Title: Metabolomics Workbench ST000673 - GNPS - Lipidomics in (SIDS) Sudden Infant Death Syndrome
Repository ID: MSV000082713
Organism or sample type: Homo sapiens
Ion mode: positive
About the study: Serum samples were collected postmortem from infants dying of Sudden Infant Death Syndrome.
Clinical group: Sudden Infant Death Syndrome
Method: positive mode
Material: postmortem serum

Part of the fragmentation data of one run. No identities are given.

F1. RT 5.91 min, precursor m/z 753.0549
# m/z,интенсивность
725.552,100
703.571,78
184.071,61
666.483,55
753.051,34
726.556,27
570.448,20
542.492,17
726.572,13
723.063,12
743.471,10
704.580,8
667.488,7
722.545,7
619.493,6
694.441,5
667.462,5
619.454,5
727.575,3
703.606,3
619.474,3
743.442,2
185.079,2
146.987,1

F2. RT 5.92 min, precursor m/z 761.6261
# m/z,интенсивность
703.570,100
184.073,28
761.620,19
685.557,1

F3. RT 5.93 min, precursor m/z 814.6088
# m/z,интенсивность
756.551,100
629.538,49
184.073,15
628.539,7
627.532,6
631.465,4
755.456,4
341.306,2
806.564,2
342.309,2
343.310,1

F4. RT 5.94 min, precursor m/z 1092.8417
# m/z,интенсивность
725.552,100
703.574,88
704.572,64
726.557,45
666.480,32
778.542,31
184.073,26
780.536,19
779.527,19
667.490,12
542.502,11
756.536,9
726.530,8
1075.531,7
502.323,5
704.600,4
543.507,3
807.583,2
198.086,2
781.544,2
86.096,2
757.544,2
726.593,2
725.600,2
704.539,2
104.109,1

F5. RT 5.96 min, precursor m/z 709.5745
# m/z,интенсивность
709.579,100
650.506,33
526.515,14
496.499,2
502.492,1
520.512,1
502.519,1
186.077,1

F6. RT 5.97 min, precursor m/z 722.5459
# m/z,интенсивность
722.545,100
520.509,8
693.007,7
502.496,7
693.509,3
682.439,2
462.794,2
521.511,1
280.262,1
264.265,1
184.072,1
581.494,1
652.436,1
346.014,1
503.501,1

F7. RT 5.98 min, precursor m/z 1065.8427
# m/z,интенсивность
703.571,100
1065.839,74
725.556,63
184.072,18
666.482,15
704.575,10
542.486,5
726.556,5
849.535,2
714.560,1
667.474,1
520.509,1
806.053,1

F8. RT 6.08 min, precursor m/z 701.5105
# m/z,интенсивность
683.558,100
684.479,71
184.072,40
521.507,38
701.509,34
264.268,23
265.270,20
503.497,10
119.085,7
520.502,6
120.089,5
550.414,4
539.530,3
539.509,3
505.518,2
666.475,2
491.497,2
253.272,2
282.285,2
502.495,2
414.323,1
563.378,1
256.258,1
684.573,1
682.570,1
416.342,1
121.091,1
252.265,1

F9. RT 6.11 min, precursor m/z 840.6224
# m/z,интенсивность
782.566,100
840.617,22
184.074,11
655.552,1

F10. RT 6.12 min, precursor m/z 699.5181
# m/z,интенсивность
682.472,100
119.085,15
120.089,4
548.400,3
414.330,2
413.325,2
562.374,1
682.349,1

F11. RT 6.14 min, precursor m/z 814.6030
# m/z,интенсивность
629.548,100
756.552,56
184.073,9
673.520,2
628.537,1
627.530,1

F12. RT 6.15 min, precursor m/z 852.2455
# m/z,интенсивность
794.568,100
852.251,96
817.204,21
355.069,18
184.072,16
765.474,12
446.129,9
357.071,9
447.110,9
373.111,6
429.083,6
371.097,6
793.474,5
822.031,5
343.011,5
341.021,5
669.470,5
372.101,4
342.016,4
669.506,4
431.084,4
430.079,4
356.060,3
801.185,3
756.576,3
281.046,3
445.120,3
693.473,3

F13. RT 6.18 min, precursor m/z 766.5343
# m/z,интенсивность
766.542,100
581.539,50
625.508,24
580.535,10
184.072,7
579.534,7
708.542,4
707.460,3
624.503,3
583.467,2
725.559,2
623.498,2
703.570,2
704.574,2
727.573,1
707.536,1
327.294,1
705.580,1
726.546,1
728.543,1
341.289,1
732.548,1
726.572,1

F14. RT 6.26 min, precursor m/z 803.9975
# m/z,интенсивность
783.565,100
782.564,67
184.072,52
784.562,39
621.480,25
745.470,24
185.077,6
599.499,2
785.585,2
146.982,1
623.504,1
759.421,1
125.001,1

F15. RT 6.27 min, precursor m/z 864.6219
# m/z,интенсивность
806.564,100
864.614,19
184.073,11

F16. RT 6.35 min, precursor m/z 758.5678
# m/z,интенсивность
758.561,100
184.071,26
756.140,6
124.999,3
496.337,3
184.857,3
185.064,2
185.167,2
184.964,1
86.098,1
502.327,1
575.501,1
166.062,1
478.326,1

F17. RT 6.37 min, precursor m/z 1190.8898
# m/z,интенсивность
782.565,100
758.565,60
783.566,55
806.558,34
807.573,24
759.563,13
184.072,12
808.577,10
832.582,7
808.610,7
1173.837,6
784.581,4
759.584,3
760.557,2
781.581,2
761.567,2
832.564,2
185.072,1

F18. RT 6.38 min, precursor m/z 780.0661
# m/z,интенсивность
759.570,100
721.475,75
758.564,72
184.072,56
597.484,53
760.572,51
575.500,11
185.075,7
146.982,5

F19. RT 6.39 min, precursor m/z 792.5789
# m/z,интенсивность
792.583,100
758.567,44
759.569,38
184.073,33
651.523,21
607.556,6
760.577,3
650.524,3
783.567,2
784.574,2
185.075,2
649.517,1
606.553,1
782.573,1
124.999,1
605.544,1
780.548,1
785.585,1

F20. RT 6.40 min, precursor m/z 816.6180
# m/z,интенсивность
758.567,100
816.611,27
184.073,15
631.560,4
808.583,1

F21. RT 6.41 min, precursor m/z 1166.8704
# m/z,интенсивность
758.567,100
759.569,56
782.561,55
783.567,28
184.073,7
760.576,4
784.595,2
1149.830,2
784.571,1
1166.855,1

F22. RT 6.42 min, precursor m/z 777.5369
# m/z,интенсивность
777.541,100
502.327,13
478.326,9
575.503,7
649.417,5
737.438,3
758.563,2
184.074,2
772.510,2
490.307,1
605.537,1
664.282,1
649.907,1
649.926,1
388.288,1
185.076,1
737.470,1
502.251,1
637.420,1
737.458,1
759.546,1
599.505,1
479.314,1
759.565,1
718.502,1
362.171,1
636.490,1

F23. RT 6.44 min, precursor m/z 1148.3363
# m/z,интенсивность
780.545,100
758.565,68
1148.336,34
781.548,8
721.475,6
184.074,5
759.568,5
597.484,4
759.600,1

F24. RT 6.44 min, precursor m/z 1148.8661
# m/z,интенсивность
780.546,100
758.563,91
781.548,54
759.565,39
782.559,12
184.073,9
721.472,8
722.477,5
597.486,3
760.572,2
575.492,1

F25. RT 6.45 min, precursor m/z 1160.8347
# m/z,интенсивность
1160.832,100
758.565,91
780.545,87
781.546,56
782.559,42
804.546,35
759.565,32
805.548,20
184.072,11
784.572,7
806.549,7
783.548,6
783.572,6
772.585,6
760.566,6
806.578,5
721.470,5
808.573,5
597.478,5
720.540,4
599.488,3
747.473,3
745.483,3
1152.349,2
722.498,2
598.496,2
781.592,2
600.489,2

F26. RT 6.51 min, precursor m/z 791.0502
# m/z,интенсивность
184.072,100
791.050,29
650.519,15
606.551,13
758.563,13
605.546,12
782.564,9
649.516,8
185.075,7
784.576,4
502.325,3
550.329,3
124.999,3
478.330,2
759.575,1
551.329,1
503.332,1
601.517,1
480.345,1
504.338,1

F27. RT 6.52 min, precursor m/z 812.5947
# m/z,интенсивность
812.597,100
627.534,17
184.072,10
753.479,4
185.075,2
186.077,2
341.302,2
629.492,1
219.172,1

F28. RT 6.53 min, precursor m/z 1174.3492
# m/z,интенсивность
806.569,100
784.582,88
1174.345,84
758.561,51
780.552,47
184.072,17
781.548,17
759.571,14
808.582,12
782.553,12
807.559,9
747.488,8
805.553,7
721.479,6
623.492,6
809.578,6
808.554,6
785.577,5
807.587,5
831.565,5
746.578,4
785.603,4
597.487,4
830.585,4
832.569,3
746.531,3
804.549,3
805.522,3

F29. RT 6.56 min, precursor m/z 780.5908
# m/z,интенсивность
758.567,100
759.570,90
721.474,89
597.483,61
184.073,51
575.502,16
639.524,15
146.982,8
760.574,5

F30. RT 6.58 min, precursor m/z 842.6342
# m/z,интенсивность
784.582,100
842.633,18
184.073,12

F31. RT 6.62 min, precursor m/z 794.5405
# m/z,интенсивность
184.073,100
785.584,80
786.585,76
784.581,44
787.592,22
185.076,19
653.540,19
782.562,8
780.548,7
735.490,7
758.566,7
186.078,7
611.499,6
781.550,4

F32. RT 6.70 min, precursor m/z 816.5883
# m/z,интенсивность
816.587,100
758.566,41
184.072,20
631.560,1
550.325,1

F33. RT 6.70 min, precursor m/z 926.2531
# m/z,интенсивность
926.267,100
355.068,17
866.556,17
784.593,15
445.118,15
784.560,15
431.077,13
371.097,13
810.602,10
430.075,9
891.221,8
357.058,7
813.068,6
447.112,6
184.067,6
372.098,5
429.081,4
579.121,4
223.059,4
811.562,4
809.593,4
281.050,4
373.097,3
283.051,3
356.064,3
891.253,3
866.512,3
371.122,3

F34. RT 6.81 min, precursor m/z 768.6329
# m/z,интенсивность
184.073,100
627.534,43
760.583,13
125.000,5
766.125,4
482.359,2
86.098,2

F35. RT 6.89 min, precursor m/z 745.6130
# m/z,интенсивность
184.073,100
604.536,64
185.077,11
603.532,4

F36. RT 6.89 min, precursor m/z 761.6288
# m/z,интенсивность
184.073,100
185.075,43
759.150,13
125.000,10
86.099,4
497.341,4
184.963,3
496.339,3
578.522,2
505.347,2

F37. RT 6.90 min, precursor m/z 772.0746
# m/z,интенсивность
184.073,100
760.581,89
761.584,81
772.075,17
723.491,13
599.499,11
724.501,11
762.583,8
600.505,8
185.076,7
577.522,4
504.340,3
146.981,2
770.103,2
124.998,2
578.521,2
478.324,1
186.074,1
764.590,1
766.583,1

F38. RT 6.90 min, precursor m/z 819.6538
# m/z,интенсивность
761.586,100
184.073,30
760.583,10
678.551,5
787.601,4
786.597,4
185.077,4
634.582,3
782.566,2
810.600,1

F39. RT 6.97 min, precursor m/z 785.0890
# m/z,интенсивность
184.073,100
185.076,9
760.584,9
783.571,7
782.553,6
761.580,5
125.000,3
749.505,2
86.099,2
766.613,2
723.490,2
600.517,1

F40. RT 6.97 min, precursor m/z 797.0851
# m/z,интенсивность
184.073,100
783.569,48
782.560,47
761.588,42
760.577,38
786.596,33
788.604,22
185.076,16
787.601,15
789.609,14
186.078,10
749.506,8
628.530,8
649.504,7
774.510,6
724.511,5
599.489,5
773.529,5
790.621,4
599.515,4
655.553,4
125.002,4
627.524,4
723.474,4
603.547,3
146.980,3
649.526,3
790.571,3

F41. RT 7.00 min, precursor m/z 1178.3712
# m/z,интенсивность
810.598,100
786.602,99
760.583,86
1178.372,85
786.573,30
787.606,29
184.073,28
808.573,27
809.585,23
811.599,17
788.613,13
782.553,12
761.580,9
783.578,8
759.555,8
787.575,7
782.581,6
787.589,6
808.614,5
749.529,4
809.564,4
788.593,4
784.589,4
758.566,4
784.537,3
785.583,2
783.539,2
761.601,2

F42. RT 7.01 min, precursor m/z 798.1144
# m/z,интенсивность
786.593,100
787.596,94
184.073,40
749.509,14
750.508,11
626.521,8
625.509,7
788.602,7
603.529,6
185.076,3
789.604,3
625.528,3
502.322,2
791.619,1
604.521,1
146.980,1
768.548,1
506.376,1

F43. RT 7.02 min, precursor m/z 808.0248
# m/z,интенсивность
787.598,100
786.596,63
788.603,41
184.073,38
625.515,13
749.504,13
185.076,3
603.518,2
146.984,2
761.574,1

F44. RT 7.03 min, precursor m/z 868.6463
# m/z,интенсивность
810.595,100
184.072,11
502.328,2
683.603,2
506.360,2
836.611,1

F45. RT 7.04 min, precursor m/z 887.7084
# m/z,интенсивность
786.597,100
787.602,16
184.072,12
887.707,9
788.601,5
603.532,1
744.554,1

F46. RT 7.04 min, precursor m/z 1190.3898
# m/z,интенсивность
808.576,100
786.599,70
1190.376,33
809.583,10
787.598,9
749.508,7
184.072,6
625.511,4
810.594,1
603.532,1
784.569,1

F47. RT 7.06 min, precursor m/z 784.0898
# m/z,интенсивность
184.073,100
782.565,4
185.077,4
760.581,4

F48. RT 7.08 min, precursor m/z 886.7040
# m/z,интенсивность
786.596,100
787.599,46
184.073,16
788.603,3
826.546,2
842.561,2
767.469,1
826.574,1

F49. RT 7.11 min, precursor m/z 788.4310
# m/z,интенсивность
184.073,100
185.076,45
186.078,19
786.077,6
125.000,4

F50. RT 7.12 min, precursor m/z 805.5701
# m/z,интенсивность
805.571,100
502.327,10
506.360,7
184.073,5
786.599,5
663.437,4
718.578,4
603.526,3
622.486,2
788.595,2
787.595,1
665.445,1
746.472,1
664.561,1
765.486,1
664.282,1
760.578,1
506.287,1
503.335,1
746.530,1
185.074,1
746.504,1
502.257,1
787.619,1
443.252,1
668.293,1

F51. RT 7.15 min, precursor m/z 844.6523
# m/z,интенсивность
786.596,100
844.648,20
184.072,11
